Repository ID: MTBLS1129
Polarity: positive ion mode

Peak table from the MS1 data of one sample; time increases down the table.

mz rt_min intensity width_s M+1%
280.095 7.42 3.6e3 3 -
308.187 7.43 1.1e4 3 -
326.162 7.43 7.7e3 3 -
538.384 7.43 7.4e3 3 29
234.040 7.43 7.2e3 20 -
333.239 7.43 5.6e3 4 33
344.171 7.43 3.9e3 3 -
369.185 7.43 1.1e4 3 -
359.238 7.43 3.9e3 15 -
133.063 7.44 4.9e3 64 -
199.187 7.44 8.8e3 64 -
723.430 7.45 4.6e3 2 -
247.167 7.45 4.6e3 6 -
441.199 7.45 4.1e3 3 -
293.225 7.46 9.9e3 3 -
435.181 7.46 8.6e3 4 25
383.165 7.46 8.4e3 3 28
536.406 7.46 6.7e3 5 -
389.180 7.46 5.3e3 2 22
717.413 7.46 4.3e3 3 40
259.170 7.46 3.9e3 3 -
128.062 7.46 3.7e3 3 -
351.217 7.46 1.8e4 3 33
518.359 7.46 1.7e4 4 27
352.219 7.46 5.7e3 3 -
406.261 7.46 5.4e3 3 -
329.573 7.46 4.7e3 2 -
452.166 7.46 3.4e3 3 -
269.224 7.47 3.9e3 3 -
453.159 7.47 3.7e3 5 27
480.344 7.48 2.0e4 4 24
427.304 7.48 5.6e3 4 -
562.424 7.48 4.2e3 4 -
383.277 7.48 4.2e3 7 -
502.331 7.48 4.0e3 3 -
679.414 7.49 8.0e3 3 -
229.139 7.49 5.7e3 6 -
472.363 7.49 4.2e3 2 -
325.272 7.49 4.1e3 4 -
695.392 7.49 3.8e3 4 53
110.070 7.50 4.2e3 2 -
284.910 7.50 3.8e3 10 -
332.332 7.51 1.5e4 3 -
338.341 7.51 1.0e4 10 -
280.097 7.51 1.0e4 2 -
241.883 7.51 9.1e3 1 -
310.308 7.51 6.2e3 6 -
167.987 7.51 4.2e3 34 -
256.263 7.51 1.4e4 4 16
146.980 7.51 5.5e3 63 -
403.279 7.52 5.4e3 3 -
381.296 7.52 4.4e3 3 -
336.237 7.53 4.5e3 3 -
255.232 7.54 1.8e4 3 -
334.204 7.54 1.5e4 3 17
318.227 7.54 1.3e4 3 31
293.179 7.54 1.2e4 3 18
299.194 7.54 9.8e3 2 -
378.296 7.54 9.0e3 9 -
309.147 7.54 5.8e3 2 -
218.151 7.54 4.6e3 4 -
582.364 7.54 4.4e3 3 -
359.240 7.54 4.4e3 1 -
626.399 7.54 3.9e3 5 -
368.197 7.55 1.0e4 3 47
378.186 7.55 4.0e3 2 -
735.670 7.56 1.3e4 2 -
455.180 7.56 1.0e4 3 22
377.186 7.56 8.4e3 3 43
804.401 7.56 6.8e3 3 55
159.076 7.56 5.6e3 3 -
484.472 7.56 4.5e3 4 -
753.363 7.56 3.6e3 2 -
721.190 7.56 1.4e4 2 -
787.407 7.56 5.2e3 3 44
633.516 7.57 7.1e3 4 37
425.213 7.57 5.2e3 24 -
429.150 7.57 3.7e3 3 -
739.386 7.58 1.5e4 2 -
717.892 7.58 1.4e4 2 -
223.170 7.58 1.2e4 4 -
135.116 7.58 1.0e4 4 -
191.178 7.58 8.9e3 3 -
209.153 7.58 8.9e3 3 -
189.126 7.58 6.9e3 3 -
149.095 7.58 6.3e3 2 -
718.029 7.58 5.3e3 2 -
740.483 7.58 4.7e3 5 -
213.164 7.58 4.0e3 3 -
559.386 7.58 3.9e3 26 -
241.194 7.58 3.6e3 3 -
207.137 7.58 2.4e4 3 11
687.388 7.58 2.2e4 4 41
245.224 7.58 1.6e4 3 -
217.158 7.58 1.5e4 3 -
605.547 7.58 1.5e4 6 37
128.062 7.58 1.3e4 3 -
203.179 7.58 1.3e4 3 -
223.167 7.58 1.2e4 4 -
115.053 7.58 1.2e4 3 -
131.084 7.58 1.2e4 3 -
249.185 7.58 1.1e4 3 -
755.372 7.58 9.8e3 3 42
185.130 7.58 8.9e3 3 -
91.054 7.58 8.2e3 3 -
121.101 7.58 7.6e3 4 -
105.069 7.58 7.5e3 3 -
307.669 7.58 7.2e3 2 -
163.148 7.58 7.1e3 5 -
175.147 7.58 7.1e3 3 -
193.121 7.58 6.7e3 3 -
151.149 7.58 6.7e3 3 -
119.085 7.58 6.1e3 4 -
713.441 7.58 5.9e3 23 -
137.132 7.58 5.9e3 3 -
577.517 7.58 5.8e3 6 42
609.486 7.58 5.8e3 3 52
712.448 7.58 5.7e3 2 -
117.069 7.58 5.4e3 4 -
790.559 7.58 5.4e3 4 -
443.251 7.58 5.2e3 23 -
358.164 7.58 5.0e3 3 -
218.154 7.58 4.6e3 4 -
187.148 7.58 4.4e3 3 -
629.545 7.58 4.3e3 8 35
511.275 7.58 4.3e3 3 -
181.122 7.58 4.0e3 4 -
157.101 7.58 4.0e3 3 -
429.158 7.58 4.0e3 5 -
143.084 7.58 3.9e3 3 -
231.173 7.58 3.8e3 3 -
553.330 7.58 3.6e3 9 -
227.177 7.58 3.6e3 3 -
205.193 7.58 3.5e3 3 -
560.401 7.58 3.5e3 4 -
308.255 7.58 3.4e3 3 -
669.416 7.59 2.1e4 5 40
245.227 7.59 1.4e4 2 20
485.186 7.59 1.1e4 4 21
171.116 7.59 1.0e4 3 -
603.533 7.59 9.5e3 11 39
177.163 7.59 9.3e3 4 17
688.387 7.59 8.7e3 4 -
461.201 7.59 7.7e3 4 23
161.096 7.59 6.2e3 3 -
145.101 7.59 5.9e3 3 -
308.718 7.59 5.9e3 2 -
346.272 7.59 5.8e3 4 -
133.100 7.59 5.7e3 2 -
167.105 7.59 5.7e3 4 -
129.068 7.59 5.6e3 3 -
510.316 7.59 5.4e3 10 -
337.103 7.59 5.2e3 17 -
830.560 7.59 5.1e3 6 43
173.133 7.59 4.9e3 3 -
243.210 7.59 4.3e3 4 -
471.331 7.59 4.0e3 29 -
744.416 7.59 3.9e3 3 -
443.120 7.59 3.6e3 4 36
627.535 7.59 1.4e4 13 44
365.180 7.59 1.3e4 3 -
411.180 7.59 9.4e3 6 -
271.282 7.59 5.2e3 4 -
417.199 7.60 2.3e4 4 21
502.326 7.60 9.5e3 4 25
731.374 7.60 4.1e3 4 37
685.389 7.60 3.5e3 5 37
313.271 7.61 1.7e4 3 20
425.286 7.62 1.9e4 4 -
752.513 7.62 3.8e3 11 38
229.142 7.63 5.5e3 10 -
544.374 7.63 3.8e3 6 -
149.083 7.63 5.6e3 3 -
311.151 7.64 4.2e3 3 -
284.910 7.64 3.8e3 7 -
143.958 7.64 3.5e3 4 -
385.177 7.65 6.7e3 4 -
123.091 7.65 5.9e3 28 -
229.139 7.65 5.8e3 4 -
472.360 7.65 4.0e3 7 -
369.209 7.65 2.5e4 3 19
313.254 7.65 1.6e4 2 -
353.234 7.65 4.6e3 3 -
111.091 7.65 4.0e3 11 -
727.463 7.66 6.2e3 2 39
443.216 7.67 2.7e4 2 -
511.199 7.67 1.3e4 1 25
677.451 7.67 8.2e3 2 -
391.197 7.67 5.2e3 3 -
182.961 7.67 4.4e3 94 -
574.382 7.67 3.9e3 2 -
546.485 7.67 1.3e4 8 -
506.361 7.67 5.6e3 3 24
438.300 7.67 4.4e3 4 -
518.321 7.67 4.1e3 4 -
546.357 7.67 3.7e3 4 -
437.302 7.68 1.6e4 8 -
147.116 7.68 1.3e4 3 -
163.148 7.68 1.2e4 3 -
344.243 7.68 1.2e4 5 36
836.667 7.68 1.0e4 4 35
135.117 7.68 8.8e3 3 -
338.346 7.68 8.3e3 5 -
689.402 7.68 7.0e3 4 35
547.482 7.68 7.0e3 9 24
757.389 7.68 5.8e3 3 49
259.242 7.68 4.8e3 4 -
832.575 7.68 4.3e3 5 -
588.453 7.68 4.0e3 1 -
365.195 7.68 4.0e3 3 -
322.274 7.68 3.7e3 3 -
177.164 7.68 3.6e3 3 -
175.146 7.68 2.0e4 3 12
263.530 7.68 2.0e4 2 -
161.132 7.68 1.8e4 3 -
189.164 7.68 1.7e4 3 -
810.594 7.68 1.7e4 4 37
459.283 7.68 1.7e4 5 31
758.567 7.68 1.5e4 34 38
193.159 7.68 1.4e4 3 -
149.132 7.68 1.3e4 3 -
179.143 7.68 1.3e4 3 12
465.235 7.68 1.2e4 4 -
808.580 7.68 1.2e4 4 41
133.101 7.68 1.2e4 3 -
207.174 7.68 1.2e4 3 17
754.533 7.68 1.0e4 5 44
221.224 7.68 9.7e3 3 -
543.476 7.68 9.0e3 3 44
165.126 7.68 8.7e3 3 -
109.100 7.68 8.4e3 3 -
813.682 7.68 8.0e3 5 48
119.084 7.68 8.0e3 3 -
91.054 7.68 7.2e3 3 -
303.219 7.68 7.0e3 3 -
121.101 7.68 6.9e3 3 -
790.560 7.68 6.4e3 5 -
181.159 7.68 5.8e3 3 -
482.267 7.68 5.6e3 4 -
167.142 7.68 5.1e3 3 -
561.485 7.68 5.0e3 2 39
756.547 7.68 5.0e3 4 26
334.166 7.68 5.0e3 5 -
455.165 7.68 4.9e3 4 -
95.085 7.68 4.8e3 4 -
218.151 7.68 4.7e3 5 -
383.279 7.68 4.7e3 3 -
151.113 7.68 4.6e3 3 -
475.276 7.68 4.6e3 7 -
816.586 7.68 4.3e3 4 40
752.524 7.68 3.9e3 3 -
515.357 7.68 3.9e3 32 -
550.433 7.68 3.8e3 4 -
153.126 7.68 3.6e3 4 -
107.084 7.68 3.5e3 3 -
806.564 7.69 2.3e4 5 32
707.376 7.69 2.1e4 3 -
627.430 7.69 1.7e4 3 38
639.390 7.69 1.5e4 4 37
621.429 7.69 1.3e4 3 24
830.563 7.69 9.7e3 5 47
360.220 7.69 9.5e3 4 -
341.162 7.69 8.9e3 5 -
775.362 7.69 8.8e3 3 39
105.069 7.69 8.6e3 3 -
489.360 7.69 8.5e3 75 23
511.278 7.69 8.1e3 2 -
497.257 7.69 5.6e3 4 -
614.470 7.69 4.6e3 2 35
788.622 7.69 4.4e3 8 44
943.601 7.69 4.2e3 3 44
812.530 7.69 4.0e3 10 48
573.490 7.69 3.8e3 11 38
703.572 7.69 3.5e3 13 53
835.663 7.69 2.0e4 4 -
469.229 7.69 1.3e4 4 22
760.577 7.69 1.2e4 5 31
613.478 7.69 1.0e4 10 47
709.370 7.69 8.6e3 4 32
725.551 7.69 8.3e3 5 41
941.606 7.69 7.5e3 3 -
695.420 7.69 6.8e3 3 35
473.141 7.69 5.1e3 3 -
768.581 7.69 3.9e3 5 38
400.304 7.69 3.8e3 43 -
413.266 7.70 2.5e4 14 26
334.162 7.70 4.4e3 3 -
828.543 7.70 4.0e3 4 39
379.284 7.70 1.0e4 3 18
340.290 7.71 1.1e4 2 -
247.241 7.71 1.0e4 3 -
752.515 7.71 4.0e3 20 -
429.297 7.72 2.7e4 3 24
353.265 7.72 1.2e4 3 -
407.316 7.72 1.1e4 2 23
716.549 7.72 7.2e3 3 44
721.503 7.72 3.8e3 2 -
485.359 7.73 1.6e4 3 25
218.148 7.73 5.1e3 4 -
133.063 7.73 4.2e3 14 -
415.235 7.73 6.5e3 3 29
677.479 7.74 4.7e3 4 55
672.523 7.75 1.0e4 4 35
217.104 7.75 8.6e3 9 -
413.269 7.77 1.8e4 1 -
583.322 7.77 3.8e3 17 -
220.023 7.77 3.5e3 4 -
560.410 7.77 3.5e3 12 -
628.501 7.77 1.4e4 2 33
510.354 7.77 1.0e4 4 26
450.287 7.77 8.6e3 3 -
407.256 7.77 7.3e3 12 -
633.451 7.77 6.0e3 3 42
381.203 7.78 3.6e3 3 -
150.102 7.78 3.9e3 32 -
217.107 7.79 8.2e3 2 -
210.126 7.79 5.5e3 3 -
574.383 7.79 9.6e3 4 30
428.330 7.79 4.8e3 3 -
552.401 7.80 2.2e4 3 25
584.472 7.80 1.7e4 3 29
589.433 7.80 7.5e3 4 41
589.426 7.80 7.7e3 3 39
709.492 7.80 4.5e3 18 -
331.262 7.81 2.4e4 3 23
375.225 7.81 2.7e4 3 -
441.252 7.82 2.3e4 4 22
376.272 7.82 1.7e4 3 47
540.446 7.82 1.6e4 4 29
545.401 7.82 1.1e4 3 35
538.341 7.82 8.9e3 26 -
385.262 7.82 6.8e3 3 46
227.627 7.82 6.0e3 3 -
554.422 7.82 5.2e3 2 65
368.283 7.82 4.1e3 3 -
623.316 7.82 9.5e3 15 -
362.240 7.82 5.8e3 11 -
536.371 7.83 1.6e4 4 -
822.466 7.83 1.4e4 4 57
447.249 7.83 1.2e4 15 19
283.261 7.83 1.1e4 2 -
494.316 7.83 1.0e4 27 18
626.398 7.83 6.2e3 16 -
743.555 7.83 4.5e3 4 50
709.496 7.83 4.1e3 2 -
558.352 7.83 7.7e3 4 -
765.545 7.83 4.2e3 3 50
501.375 7.84 1.7e4 3 26
603.541 7.84 3.5e3 3 -
496.419 7.84 1.3e4 3 25
578.416 7.84 1.3e4 5 26
345.210 7.85 7.8e3 3 19
600.399 7.85 6.8e3 3 -
481.267 7.85 6.4e3 9 32
69.994 7.85 4.6e3 22 -
645.297 7.85 3.5e3 15 30
457.350 7.85 1.9e4 3 27
289.254 7.85 1.1e4 3 24
419.212 7.85 5.8e3 3 20
366.189 7.85 5.4e3 4 -
166.104 7.85 5.3e3 37 -
435.363 7.85 4.5e3 3 -
487.202 7.85 3.6e3 5 -
414.268 7.86 5.6e3 12 -
709.491 7.86 5.1e3 23 -
435.370 7.86 4.7e3 4 -
313.276 7.86 4.6e3 2 -
539.347 7.87 1.4e4 3 -
355.069 7.87 8.8e3 3 33
784.582 7.87 4.9e3 3 -
218.148 7.87 4.1e3 5 -
559.130 7.87 1.9e4 3 47
99.513 7.87 1.3e4 22 -
371.099 7.87 1.1e4 3 32
391.342 7.87 5.6e3 3 27
282.277 7.87 4.0e3 9 -
91.505 7.88 1.7e4 24 -
100.510 7.88 5.7e3 23 -
369.300 7.88 4.4e3 3 -
284.910 7.89 3.9e3 11 -
247.167 7.89 4.5e3 2 -
89.507 7.89 3.6e3 40 -
98.961 7.90 1.7e4 24 -
166.108 7.90 6.1e3 3 -
280.098 7.90 4.7e3 5 -
460.276 7.90 5.4e3 16 -
621.439 7.91 1.2e4 44 -
165.989 7.91 1.1e4 98 -
461.266 7.91 5.1e3 7 -
384.306 7.91 4.0e3 12 -
603.532 7.91 3.6e3 4 41
473.264 7.91 4.2e3 7 -
140.996 7.92 1.4e4 27 -
91.008 7.92 3.7e3 21 -
665.464 7.92 8.1e3 105 -
100.957 7.92 6.6e3 25 -
565.362 7.93 9.0e3 3 32
186.980 7.93 5.9e3 22 13
167.987 7.93 4.9e3 23 -
220.023 7.94 4.3e3 3 -
